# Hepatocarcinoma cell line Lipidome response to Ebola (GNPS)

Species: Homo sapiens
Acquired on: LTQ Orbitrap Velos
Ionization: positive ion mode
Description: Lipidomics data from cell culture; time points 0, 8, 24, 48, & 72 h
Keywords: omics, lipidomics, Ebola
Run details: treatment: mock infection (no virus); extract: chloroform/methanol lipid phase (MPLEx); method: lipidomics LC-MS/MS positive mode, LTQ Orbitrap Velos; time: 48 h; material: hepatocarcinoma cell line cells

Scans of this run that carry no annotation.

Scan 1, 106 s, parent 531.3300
197.1615,0.12
255.2015,0.16
267.1634,0.12
341.2067,0.26
343.1637,0.13
399.2785,0.18
401.3605,0.55
411.0833,0.17
427.3002,0.18
433.1503,0.30
443.2951,0.33
454.3262,0.13
455.2754,0.13
457.3010,0.15
471.1447,0.34
473.2710,0.14
487.2412,0.16
495.2643,0.15
496.2752,0.36
512.6269,0.23
513.3254,1.00
514.3264,0.84

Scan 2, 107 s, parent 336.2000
97.0842,0.15
123.1272,0.11
141.1260,0.04
157.1234,0.04
171.2099,0.05
173.1211,0.04
177.1891,0.04
218.1556,0.04
247.2610,0.05
248.2394,0.06
258.3063,0.04
259.1773,0.03
262.3001,0.03
273.1062,0.04
276.2464,0.04
278.2647,0.11
292.2795,0.03
294.2297,0.04
300.1314,0.06
301.0239,0.07
318.2878,1.00
319.2375,0.20

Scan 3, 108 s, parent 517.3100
197.1807,0.10
255.1576,0.22
269.0595,0.11
271.2089,0.11
311.2837,0.10
313.1147,0.11
327.2779,0.13
329.1806,0.11
371.2350,0.14
387.2626,0.45
397.2320,0.17
401.3394,0.11
419.0631,0.21
429.3127,0.23
441.3346,0.10
443.3144,0.20
457.2767,0.31
459.1620,0.33
473.3008,0.13
482.4002,0.30
499.3192,1.00
500.3566,0.65

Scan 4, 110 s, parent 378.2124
93.0980,0.10
97.1210,0.76
99.1134,0.77
111.0651,0.40
113.1441,0.50
125.0611,0.15
131.0670,0.10
136.9958,0.11
139.1340,0.09
141.1705,0.51
155.1975,0.29
157.1035,0.63
169.1678,0.14
231.2202,0.19
248.1960,0.40
293.2281,0.14
327.3984,0.14
334.3936,0.12
342.2443,0.11
343.2607,0.28
360.2695,1.00
361.2686,0.88

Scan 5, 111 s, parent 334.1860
95.1080,0.08
97.1360,0.25
99.0786,0.12
101.0555,0.13
109.1349,0.18
113.1448,0.12
115.0934,0.18
121.1284,0.07
141.1744,0.13
149.0970,0.14
167.1521,0.16
169.1891,0.25
171.1846,0.34
187.0691,0.07
204.2425,0.08
243.1482,0.09
259.0835,0.08
267.1907,0.09
271.0716,0.09
299.3019,0.10
316.1063,0.43
317.1736,1.00

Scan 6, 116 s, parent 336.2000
97.1361,0.07
113.1021,0.04
123.1545,0.11
141.0918,0.06
151.0363,0.04
157.1415,0.05
204.1775,0.13
222.2073,0.17
244.2437,0.04
248.2043,0.08
269.2245,0.04
273.2601,0.05
277.2274,0.04
278.2140,0.13
283.2524,0.04
290.2965,0.04
294.2174,0.05
300.1920,0.12
301.1932,0.09
308.0753,0.04
318.2223,1.00
319.1220,0.19

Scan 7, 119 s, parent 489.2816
123.1064,0.11
177.0433,0.07
255.1555,0.11
267.0704,0.08
299.2676,0.07
343.2430,0.08
357.3280,0.07
359.2256,0.17
369.2895,0.16
391.0414,0.13
401.3097,0.15
413.2442,0.15
415.3078,0.12
429.3272,0.20
431.2982,0.12
443.3523,0.08
453.3179,0.19
454.2741,0.13
470.3873,0.10
471.3218,1.00
472.2684,0.58
480.9058,0.51

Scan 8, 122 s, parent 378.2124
97.1224,0.59
99.0479,0.59
101.1295,0.29
111.0967,0.34
113.0678,0.51
115.1279,0.48
125.1236,0.11
131.0634,0.20
139.0936,0.08
141.0888,0.26
142.1839,0.15
157.0609,0.47
169.1489,0.08
248.2402,0.62
257.1432,0.09
311.3235,0.11
332.3119,0.13
342.3338,0.10
343.2229,0.32
360.2872,0.95
361.2578,1.00
363.2874,0.14

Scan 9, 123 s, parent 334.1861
97.0624,0.35
99.1361,0.30
101.1192,0.27
111.1378,0.13
113.0446,0.37
115.0953,0.22
121.0230,0.11
123.0540,0.21
131.1499,0.11
141.1543,0.11
149.1151,0.11
155.0830,0.09
157.1800,0.14
167.1658,0.20
169.0734,0.54
171.1143,0.24
204.1778,0.15
239.1780,0.08
274.3211,0.21
299.3528,0.18
316.2363,0.81
317.1905,1.00

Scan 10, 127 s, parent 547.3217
123.0417,0.09
237.2915,0.08
286.2474,0.09
357.2426,0.09
359.2914,0.09
361.2325,0.09
387.2738,0.08
415.4357,0.10
416.4727,0.09
417.2365,0.50
427.1789,0.20
449.2098,0.17
459.3939,0.18
473.3929,0.15
487.1659,0.17
489.3288,0.14
503.4457,0.10
511.4250,0.13
512.3395,0.16
528.3802,0.13
529.3268,1.00
530.3768,0.31

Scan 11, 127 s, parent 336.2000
97.1082,0.09
101.1110,0.06
113.1252,0.06
115.1504,0.14
131.1326,0.12
160.1227,0.06
164.1526,0.11
173.2151,0.09
177.1758,0.06
191.1259,0.08
204.1972,0.14
209.0993,0.06
222.2303,0.19
248.2678,0.08
276.1678,0.18
277.9766,0.20
282.1532,0.06
292.1969,0.07
300.2997,0.14
301.2004,0.15
318.2726,1.00
319.2170,0.44

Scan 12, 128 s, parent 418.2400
97.1201,0.07
99.1084,0.11
109.1001,0.05
111.1107,0.08
113.1345,0.09
115.0749,0.04
123.1224,0.06
137.0505,0.04
139.1090,0.03
151.1690,0.04
157.0519,0.12
169.1072,0.05
227.1638,0.04
288.2887,0.06
330.2914,0.04
341.1852,0.13
355.2590,0.05
358.2720,0.04
383.2326,0.23
399.3614,0.03
400.3192,0.19
401.2335,1.00

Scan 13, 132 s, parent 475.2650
99.1052,0.04
109.0642,0.03
111.1044,0.04
113.1239,0.09
123.0604,0.07
137.0195,0.06
141.1423,0.04
153.0687,0.06
157.0283,0.10
169.1189,0.05
181.2316,0.04
215.1273,0.06
329.2578,0.07
346.2889,0.11
399.2072,0.08
401.1007,0.05
416.2906,0.04
425.1659,0.03
441.2863,0.18
457.3811,0.11
458.3743,0.22
459.2409,1.00

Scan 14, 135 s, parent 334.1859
99.1228,0.30
109.1311,0.30
113.1150,0.29
115.1491,0.38
121.1238,0.11
123.0992,0.15
125.1695,0.13
127.1332,0.16
131.1125,0.12
141.0319,0.11
149.1437,0.22
157.1316,0.18
167.1963,0.20
169.1519,0.27
171.1328,0.30
187.1399,0.15
267.2352,0.12
274.2841,0.18
299.0410,0.30
316.3675,0.86
317.2518,1.00
325.8064,0.22

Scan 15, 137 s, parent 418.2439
123.1582,0.09
237.1819,0.05
265.2069,0.06
271.2648,0.05
289.2441,0.06
299.1398,0.09
301.2145,0.05
305.2228,0.06
347.2547,0.05
355.4360,0.05
356.2370,0.05
357.2117,0.05
359.3133,0.13
361.1982,0.09
373.3369,0.15
375.3632,0.09
377.4284,0.12
383.3387,0.15
384.3074,0.11
391.3937,0.09
401.2739,1.00
402.2926,0.43

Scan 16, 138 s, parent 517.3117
123.0689,0.11
197.0935,0.12
255.1925,0.10
311.2276,0.21
329.2489,0.14
369.2381,0.16
387.3001,0.41
397.2462,0.24
417.2657,0.11
419.2219,0.13
429.3162,0.15
441.3895,0.10
443.3116,0.13
455.2985,0.10
457.3522,0.19
459.2368,0.23
471.3229,0.13
473.4725,0.12
481.4381,0.14
482.3738,0.26
499.3451,1.00
500.3690,0.62

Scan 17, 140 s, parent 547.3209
133.1184,0.07
255.1678,0.07
311.3076,0.09
341.2060,0.08
355.3019,0.08
357.2059,0.10
374.2855,0.08
417.4089,0.28
427.3259,0.13
445.4654,0.08
459.3738,0.12
470.4919,0.12
485.5341,0.08
487.1210,0.19
489.3093,0.12
501.3820,0.09
503.4320,0.14
511.5308,0.15
512.3875,0.21
528.3399,0.15
529.4216,1.00
530.4079,0.41

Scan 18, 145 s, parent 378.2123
85.0694,0.18
95.1216,0.13
97.1290,0.36
99.0499,0.60
101.0679,0.46
113.1176,0.29
115.1250,0.54
123.0684,0.50
124.1595,0.09
137.0504,0.19
141.1505,0.36
142.0928,0.21
157.0992,0.51
197.2299,0.08
231.0488,0.16
248.2097,0.36
289.3194,0.10
320.3560,0.08
332.2431,0.13
342.2036,0.17
360.1118,1.00
361.1823,0.42

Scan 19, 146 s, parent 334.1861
97.1343,0.43
99.0958,0.21
101.0988,0.29
109.1403,0.18
111.1513,0.14
113.1207,0.19
115.0607,0.19
123.1550,0.13
125.0791,0.07
149.1416,0.26
155.1476,0.10
157.1953,0.26
167.1577,0.15
169.1481,0.28
171.1765,0.15
183.2251,0.07
241.2849,0.07
298.1724,0.07
299.1229,0.10
302.3483,0.08
316.2750,0.82
317.2667,1.00

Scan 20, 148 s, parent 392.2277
97.0957,0.24
99.0962,0.27
101.1142,0.12
111.0948,0.15
113.1420,0.19
115.0546,0.18
123.1331,0.18
149.0651,0.09
157.0897,0.25
262.1554,0.08
303.2031,0.08
317.1802,0.09
329.3262,0.13
334.2392,0.08
337.1137,0.56
341.2550,0.08
357.2720,0.29
360.2224,0.12
373.3484,0.42
374.3461,1.00
375.2451,0.81
384.2698,0.14

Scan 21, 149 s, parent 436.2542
97.1324,0.18
99.1008,0.30
101.0979,0.09
111.1273,0.09
113.0538,0.23
115.1096,0.12
123.0310,0.20
141.0369,0.14
143.1757,0.09
156.9869,0.27
347.4225,0.11
373.3567,0.17
375.3222,0.09
376.2809,0.10
379.2657,0.09
380.2497,0.11
400.3088,0.15
401.1939,0.27
417.3680,0.53
418.3247,1.00
419.2750,0.44
428.2965,0.14

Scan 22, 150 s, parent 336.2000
99.0832,0.11
111.0537,0.07
123.0981,0.05
131.1587,0.07
141.1636,0.03
157.0687,0.05
162.1234,0.04
181.2058,0.04
204.1989,0.04
206.1371,0.04
222.2224,0.12
247.3125,0.03
248.3040,0.07
254.2786,0.04
258.2310,0.03
274.1580,0.04
276.3229,0.05
285.2167,0.06
290.1418,0.07
300.2914,0.08
318.2319,1.00
319.2743,0.27

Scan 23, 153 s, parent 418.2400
97.0348,0.12
99.0422,0.17
111.0506,0.06
113.1105,0.07
123.0299,0.09
125.1097,0.08
137.1078,0.06
151.0423,0.04
157.0819,0.09
167.1836,0.03
169.0174,0.06
227.2254,0.04
341.1255,0.18
343.2243,0.07
351.1785,0.04
358.1766,0.09
360.1293,0.05
367.3289,0.05
382.6693,0.06
383.3199,0.20
400.3787,0.23
401.2441,1.00

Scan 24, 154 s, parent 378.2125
97.0309,0.31
101.0801,0.39
109.1309,0.15
111.1123,0.51
113.1123,0.32
115.0241,0.52
123.1451,0.36
124.9865,0.29
139.0907,0.17
141.1435,0.38
155.1372,0.16
156.9502,0.44
171.0766,0.13
179.2246,0.14
221.1049,0.16
230.8966,0.20
248.2438,0.66
289.2955,0.22
320.2612,0.12
343.2593,0.25
360.2823,1.00
361.1780,0.75

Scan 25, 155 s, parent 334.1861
81.0658,0.09
109.1495,0.10
111.1494,0.17
113.0791,0.22
127.0957,0.08
131.0293,0.10
141.1171,0.17
149.1871,0.10
155.1223,0.12
157.0773,0.20
167.1268,0.19
169.2114,0.36
171.1786,0.24
176.0251,0.12
204.1334,0.14
241.2884,0.08
271.2412,0.11
274.1786,0.13
276.2503,0.10
299.1620,0.12
316.2964,0.54
317.2446,1.00

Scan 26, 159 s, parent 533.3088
207.0943,0.12
273.2570,0.12
307.2143,0.12
319.0129,0.11
343.2908,0.14
347.1736,0.16
359.1513,0.19
403.1583,0.45
419.2336,0.13
433.2990,0.19
445.2503,0.44
451.0957,0.24
471.3652,0.17
473.2165,0.57
475.2779,0.34
489.0804,0.27
497.4424,0.20
498.4018,0.14
515.2258,1.00
516.2806,0.52
522.1252,0.22
524.7708,0.73

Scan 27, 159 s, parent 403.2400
123.0418,1.00
126.8875,0.28
128.9531,0.65
132.9877,0.59
137.0584,0.34
156.1011,0.38
164.9302,0.58
175.0350,0.36
189.0507,0.35
193.0851,0.31
197.0783,0.45
255.1202,0.56
271.1115,0.35
314.3705,0.29
315.1588,0.34
315.1949,0.50
343.1513,0.63
345.1335,0.30
377.1559,0.28
385.2416,0.44

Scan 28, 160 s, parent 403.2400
175.0097,0.22
189.1163,0.15
213.1486,0.09
255.1698,0.15
271.0285,0.12
273.1441,0.10
275.0564,0.10
283.1915,0.17
287.1762,0.10
289.2463,0.13
303.2792,0.12
315.0671,0.16
321.1319,0.38
329.1334,0.25
343.2511,0.40
345.0706,0.22
357.2230,0.09
359.2544,0.19
366.4411,0.10
367.2139,0.09
385.2426,1.00
386.2548,0.79

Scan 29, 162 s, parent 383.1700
121.0625,0.35
123.0418,1.00
128.9539,0.19
137.0576,0.70
164.0812,0.18
164.9304,0.14
179.0683,0.21
181.0839,0.37
183.0631,0.13
193.0841,0.20
195.1001,0.20
209.0791,0.31
223.0940,0.14
237.1101,0.23
251.1249,0.26
253.1048,0.52
253.1414,0.18
267.1206,0.20
295.1525,0.45
301.1020,0.20
301.1751,0.21
323.1484,0.13

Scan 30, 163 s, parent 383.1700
120.9563,0.18
123.0201,0.46
137.0932,0.55
151.1625,0.14
179.0728,0.23
181.1216,0.18
193.1237,0.19
195.1930,0.20
209.1371,0.20
237.0215,0.21
251.1113,0.25
253.1103,1.00
267.1580,0.15
283.1675,0.16
295.1517,0.56
301.0698,0.48
309.1961,0.25
323.2755,0.57
325.2126,0.20
337.2963,0.16
347.3512,0.15
365.2507,0.88

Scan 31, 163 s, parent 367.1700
121.0625,0.03
123.0418,0.20
137.0577,0.08
160.0432,0.06
165.0526,0.03
179.0682,0.04
181.0840,0.03
193.0840,0.09
195.1002,0.03
207.1000,0.04
209.0794,0.04
223.0949,0.03
237.1104,0.15
253.1052,0.06
265.1416,0.05
279.1221,0.03
279.1573,0.04
285.0713,0.02
293.1367,0.05
307.1523,0.09
335.1060,0.03
367.1742,1.00

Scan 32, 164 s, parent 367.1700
123.0419,0.54
137.0683,0.38
160.0806,0.19
179.0723,0.14
193.0888,0.23
195.1341,0.20
207.1355,0.18
209.1220,0.15
223.1160,0.13
237.1025,0.99
251.2110,0.14
253.1170,0.22
265.1432,0.27
267.1085,0.18
279.1819,0.36
285.1414,0.21
293.1339,0.34
307.1918,0.85
309.2243,0.19
321.2401,0.17
331.2560,0.16
349.2459,1.00

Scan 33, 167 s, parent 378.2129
95.1341,0.22
97.0317,0.42
99.0604,0.59
111.1447,0.19
113.1283,0.50
115.0161,0.66
123.1433,0.22
137.1515,0.19
141.1667,0.30
157.1581,0.54
248.2422,0.40
264.2414,0.18
290.1862,0.25
313.2749,0.32
318.3868,0.21
319.3479,0.24
343.2841,0.25
345.2109,0.51
346.3098,0.20
359.4015,0.49
360.2909,1.00
361.3206,0.79

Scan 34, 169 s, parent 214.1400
56.9299,0.06
88.1031,0.12
113.0474,0.06
123.1641,0.06
124.1286,0.04
130.0939,0.02
140.1716,0.05
154.1765,0.03
155.0672,0.05
156.1550,0.06
157.1490,0.06
167.2014,0.08
168.0512,0.11
171.1700,0.09
178.2271,0.05
182.1714,0.06
196.1421,0.90
197.0884,1.00
197.8000,0.02
199.0134,0.08

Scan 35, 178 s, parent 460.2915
99.0546,0.05
100.1117,0.50
111.0821,0.06
113.1169,0.07
123.1522,0.10
137.1235,0.05
141.1399,0.05
223.1298,0.04
269.2555,0.06
287.2321,0.05
330.3318,0.16
343.0879,0.07
383.2716,0.07
397.2584,0.04
403.4483,0.09
404.2589,0.15
409.3674,0.07
415.2614,0.06
425.2704,0.27
441.3800,0.08
442.4221,0.23
443.2511,1.00

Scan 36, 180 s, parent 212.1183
119.1373,0.11
133.0859,0.08
137.0908,0.08
151.0976,0.34
152.0179,0.13
153.0108,0.32
154.0671,0.63
166.2132,0.48
169.1107,0.22
170.0986,0.32
176.1231,0.47
178.2114,0.05
183.0436,0.04
193.1450,0.79
194.1958,1.00
195.1870,0.42

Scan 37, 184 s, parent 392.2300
97.1101,0.24
113.0649,0.28
115.0482,0.14
123.1588,0.12
125.1029,0.10
139.1404,0.11
149.0128,0.10
153.1687,0.08
157.1392,0.21
169.0012,0.08
187.1903,0.08
262.1575,0.10
280.1716,0.11
317.2299,0.10
329.2204,0.09
332.3392,0.09
337.0746,0.50
341.2246,0.10
357.2181,0.31
373.4071,0.28
374.3586,0.91
375.2129,1.00

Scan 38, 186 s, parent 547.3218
237.1154,0.12
269.1924,0.10
311.2348,0.16
359.2417,0.12
415.2328,0.14
417.2052,0.30
427.2422,0.10
449.1938,0.13
459.3224,0.14
470.2395,0.14
471.3351,0.13
473.2145,0.16
487.4113,0.17
489.3621,0.16
501.2754,0.12
503.3557,0.14
511.4650,0.12
512.2886,0.28
528.7248,0.21
529.3777,1.00
530.4127,0.52
547.3206,0.25

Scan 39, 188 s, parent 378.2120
87.1113,0.13
97.1348,0.62
99.0689,1.00
101.0535,0.47
111.1143,0.48
113.0750,0.38
115.1285,0.71
123.1518,0.29
137.1570,0.25
139.1009,0.19
141.1493,0.25
142.1673,0.28
155.0894,0.21
157.1484,0.60
164.0175,0.13
231.1515,0.17
248.2224,0.55
320.1389,0.15
343.2555,0.38
359.7021,0.30
360.3723,0.77
361.3170,0.93

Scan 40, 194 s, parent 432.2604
99.1258,0.10
137.0307,0.05
159.1451,0.05
169.0242,0.06
171.1572,0.05
321.0202,0.06
327.3613,0.05
333.3205,0.07
335.2086,0.12
345.2116,0.08
373.2302,0.15
375.3221,0.08
377.1574,0.13
387.4296,0.11
388.3365,0.06
389.2825,0.10
391.2157,0.05
397.3271,0.15
398.3461,0.11
414.3824,0.08
415.3096,1.00
416.2759,0.92

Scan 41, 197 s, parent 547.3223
303.2415,0.09
311.2878,0.10
319.3174,0.08
341.3112,0.15
374.3708,0.08
401.1747,0.09
403.3555,0.11
415.3374,0.09
417.2493,0.45
427.2806,0.10
445.2744,0.09
449.2243,0.19
459.3040,0.21
473.2818,0.09
487.2976,0.19
489.3215,0.17
503.3165,0.14
511.5267,0.11
512.3526,0.19
528.4850,0.20
529.3987,1.00
530.3878,0.45

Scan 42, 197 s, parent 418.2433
97.0649,0.51
99.0441,0.53
109.1013,0.59
113.0593,0.50
121.1489,0.42
123.0805,1.00
123.1162,0.54
138.9682,0.37
187.8231,0.42
236.1598,0.42
237.0695,0.39
294.9531,0.40
401.1972,0.42
401.2958,0.56

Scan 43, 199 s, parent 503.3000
181.1646,0.08
197.1662,0.09
255.1301,0.08
313.2267,0.10
369.3241,0.09
373.2657,0.18
383.3116,0.11
387.4349,0.12
405.1894,0.09
415.3372,0.16
424.9081,0.08
427.4133,0.09
429.4192,0.09
443.3135,0.13
445.3626,0.11
459.4595,0.09
467.2340,0.20
468.2698,0.21
484.4770,0.14
485.3863,1.00
486.4131,0.60
494.8399,0.08

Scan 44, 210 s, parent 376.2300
97.0616,0.16
99.0351,0.39
101.1367,0.07
109.1442,0.05
111.0535,0.12
113.1299,0.15
115.1237,0.10
121.1281,0.04
123.0609,0.11
125.1282,0.05
141.0956,0.05
153.0821,0.04
157.0191,0.54
166.9378,0.07
169.2173,0.07
171.0421,0.07
299.2263,0.08
316.1754,0.05
340.1342,0.05
341.1462,0.34
358.4163,0.36
359.1984,1.00

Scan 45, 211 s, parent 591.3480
347.2776,0.13
387.3957,0.16
389.3755,0.13
401.3290,0.12
405.3404,0.16
417.4023,0.12
461.2220,0.56
487.3956,0.12
491.4013,0.13
493.2025,0.22
503.3264,0.23
529.5558,0.11
531.2751,0.35
533.3519,0.43
545.4283,0.12
547.3342,0.23
555.4845,0.21
556.4395,0.23
572.7830,0.31
573.4672,1.00
574.4823,0.64
576.3301,0.13

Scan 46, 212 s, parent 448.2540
97.0892,0.18
99.1250,0.13
109.0289,0.20
111.1145,0.15
115.1042,0.24
123.0390,0.14
124.9594,0.14
141.1561,0.13
157.0967,0.15
169.0267,0.35
187.0585,0.16
204.0894,0.09
243.0760,0.12
318.1654,0.45
370.9929,0.15
381.2768,0.09
397.3113,0.09
412.2896,0.09
413.2944,0.48
429.3292,0.09
430.3107,0.56
431.2434,1.00

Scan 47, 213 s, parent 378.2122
95.0486,0.18
97.1268,0.31
99.1346,0.67
123.0233,0.35
125.0704,0.21
135.1739,0.10
137.1667,0.09
141.0887,0.32
151.1410,0.10
153.0830,0.13
155.0472,0.15
157.1289,0.61
171.2105,0.11
183.1197,0.09
210.2440,0.08
231.1979,0.13
248.1216,0.45
329.3009,0.08
336.4177,0.10
343.3365,0.12
360.2899,1.00
361.2307,0.77

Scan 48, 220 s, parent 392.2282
97.1290,0.25
99.0599,0.27
109.1458,0.08
111.1153,0.10
113.0172,0.26
115.1043,0.15
123.1207,0.12
127.1139,0.08
141.1230,0.08
149.0872,0.12
153.0975,0.09
157.1208,0.20
171.1376,0.08
262.2427,0.12
278.2697,0.09
329.2006,0.09
341.1746,0.11
346.3125,0.09
357.2640,0.48
373.4026,0.23
374.3030,0.69
375.1727,1.00

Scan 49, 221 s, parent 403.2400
121.0547,0.06
183.1022,0.06
195.1427,0.06
211.0410,0.07
255.0404,0.16
271.2064,0.19
283.2118,0.14
291.1496,0.06
305.1140,0.08
315.2158,0.10
326.2190,0.10
329.1274,0.20
343.3141,0.32
344.9432,0.06
347.1899,0.09
357.2555,0.17
361.2817,0.12
367.3279,0.12
368.3719,0.19
384.3548,0.18
385.2934,1.00
386.2605,0.56

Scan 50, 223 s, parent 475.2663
111.0955,0.06
113.0518,0.11
123.1288,0.11
125.1183,0.04
157.0513,0.07
168.9813,0.04
215.1325,0.04
232.2235,0.04
329.2289,0.06
346.2229,0.14
378.0649,0.04
399.2568,0.10
401.1890,0.04
409.3742,0.04
413.2519,0.06
416.2842,0.06
425.3716,0.04
431.3626,0.04
441.3553,0.20
457.4890,0.16
458.3335,0.21
459.2603,1.00

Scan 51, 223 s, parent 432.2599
123.1495,0.10
223.1766,0.07
271.1462,0.07
279.0642,0.15
303.2474,0.08
319.2574,0.08
321.0264,0.13
335.1905,0.38
345.2986,0.12
371.3563,0.05
373.2419,0.11
375.1391,0.15
377.1334,0.33
382.2679,0.07
387.2665,0.09
389.3017,0.09
391.1898,0.09
397.2883,0.12
398.2833,0.13
414.4952,0.12
415.2802,1.00
416.2530,0.86

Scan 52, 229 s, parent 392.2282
97.1165,0.30
101.0936,0.17
111.1296,0.13
113.0534,0.31
115.0338,0.21
123.1024,0.18
125.1436,0.11
127.0782,0.11
131.1587,0.11
157.0587,0.30
169.1809,0.10
171.2055,0.11
262.2558,0.14
329.2615,0.11
332.2807,0.14
334.2879,0.09
341.2785,0.09
356.2972,0.18
357.2544,0.51
373.3616,0.23
374.3638,1.00
375.2359,1.00

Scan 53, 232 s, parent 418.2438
123.0072,0.04
149.1337,0.05
271.1982,0.04
275.2270,0.08
289.1137,0.06
293.1707,0.05
305.1701,0.06
319.1975,0.06
323.3180,0.05
331.1694,0.08
359.3748,0.14
361.1738,0.08
363.2754,0.09
373.3174,0.12
375.3136,0.05
377.3610,0.07
383.2817,0.24
384.3022,0.09
391.3791,0.05
400.4483,0.11
401.2954,1.00
402.2087,0.34

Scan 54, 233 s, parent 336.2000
99.1187,0.08
101.0572,0.14
110.9395,0.07
115.0861,0.06
163.0674,0.05
164.1888,0.05
171.1359,0.06
178.2162,0.05
179.1809,0.05
206.2203,0.08
218.2054,0.07
222.1687,0.14
248.2356,0.09
276.2064,0.08
278.2035,0.15
285.3095,0.09
290.3048,0.06
292.2390,0.07
294.2923,0.10
300.2178,0.07
318.2277,1.00
319.2435,0.33

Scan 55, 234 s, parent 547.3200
269.2093,0.08
311.3246,0.11
343.2407,0.08
374.3822,0.07
417.3309,0.37
427.3117,0.09
433.3074,0.09
449.2568,0.13
459.3729,0.17
471.2638,0.08
485.4744,0.12
487.3828,0.23
489.2975,0.18
496.4680,0.09
501.3633,0.08
502.8829,0.08
511.4834,0.13
512.4683,0.19
515.3424,0.17
528.7883,0.16
529.4321,1.00
530.3481,0.57

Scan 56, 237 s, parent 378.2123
99.0462,0.79
101.1181,0.55
111.0516,0.38
113.0977,0.55
115.0400,0.63
123.0336,0.48
137.1484,0.19
141.0816,0.39
142.1532,0.16
155.1587,0.15
157.1466,0.51
171.0703,0.13
231.1857,0.19
248.1624,0.60
311.3709,0.13
318.2635,0.14
320.1664,0.17
342.2784,0.11
343.2547,0.26
359.4166,0.25
360.2760,1.00
361.1489,0.71

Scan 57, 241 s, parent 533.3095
123.0845,0.06
343.1283,0.06
345.2528,0.07
403.1995,0.34
413.2489,0.07
419.3079,0.08
429.3764,0.06
435.1287,0.08
445.2638,0.18
457.3337,0.06
471.4582,0.07
473.3221,0.26
474.3977,0.06
475.2775,0.10
487.4624,0.08
489.3959,0.09
497.4484,0.11
498.4140,0.20
514.5583,0.10
515.3733,1.00
516.3013,0.32
524.9251,0.34

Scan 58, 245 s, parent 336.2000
95.1069,0.06
97.1228,0.11
101.1312,0.11
109.1193,0.07
131.0784,0.08
141.1551,0.05
155.0784,0.08
156.9799,0.06
164.2036,0.08
177.1381,0.07
201.2227,0.08
222.2144,0.12
261.1993,0.07
273.1715,0.06
276.2365,0.26
278.3006,0.14
285.2222,0.12
292.3494,0.06
300.1975,0.13
301.1950,0.22
318.3153,1.00
319.2159,0.36

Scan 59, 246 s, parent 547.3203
303.1856,0.08
311.2792,0.07
359.2641,0.07
415.3075,0.08
417.2711,0.39
427.3997,0.14
433.2236,0.09
443.2027,0.08
449.0890,0.10
459.3395,0.14
470.3797,0.11
471.4262,0.07
473.3347,0.08
485.4730,0.09
487.2889,0.21
489.3362,0.14
503.3307,0.11
511.3620,0.18
512.3362,0.29
528.5348,0.14
529.4240,1.00
530.3254,0.44

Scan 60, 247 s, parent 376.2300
99.0797,0.38
111.1498,0.07
115.0552,0.07
123.0949,0.11
125.1579,0.03
141.1173,0.05
153.1674,0.05
155.0850,0.04
157.0991,0.46
167.1820,0.03
169.1555,0.14
171.1982,0.04
181.1516,0.04
288.3049,0.04
299.2149,0.09
301.2754,0.04
309.3367,0.03
316.2701,0.03
325.2006,0.04
341.2035,0.39
358.4047,0.25
359.2476,1.00

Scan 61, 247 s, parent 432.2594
97.0833,0.04
99.0843,0.06
101.0971,0.03
113.0409,0.07
115.1333,0.02
123.0432,0.07
153.0698,0.04
157.1606,0.06
167.1085,0.03
171.0514,0.04
227.0126,0.03
302.2749,0.10
355.1987,0.06
357.2630,0.02
381.3023,0.05
385.4303,0.02
386.3664,0.02
396.3368,0.02
397.2361,0.15
413.2482,0.04
414.4893,0.16
415.2625,1.00

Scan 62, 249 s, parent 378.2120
97.0210,0.31
99.0259,0.42
101.0544,0.17
111.1054,0.18
113.0722,0.35
115.0855,0.30
123.1411,0.17
137.1360,0.10
141.0710,0.18
142.1206,0.08
155.1855,0.16
157.0498,0.25
159.1863,0.09
231.1073,0.11
248.1400,0.36
257.0048,0.10
289.2142,0.10
342.6705,0.08
343.2786,0.11
359.3381,0.23
360.2462,1.00
361.2314,0.60

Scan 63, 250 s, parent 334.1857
85.0307,0.08
95.1116,0.10
97.0918,0.42
101.0627,0.34
111.1420,0.12
113.1442,0.35
115.0948,0.30
127.1527,0.14
141.1743,0.16
149.0552,0.36
157.1751,0.21
167.0606,0.25
171.2011,0.25
229.1751,0.11
256.9321,0.09
260.2367,0.12
274.1703,0.14
288.2517,0.17
299.2334,0.24
306.3010,0.08
316.2108,0.81
317.2327,1.00
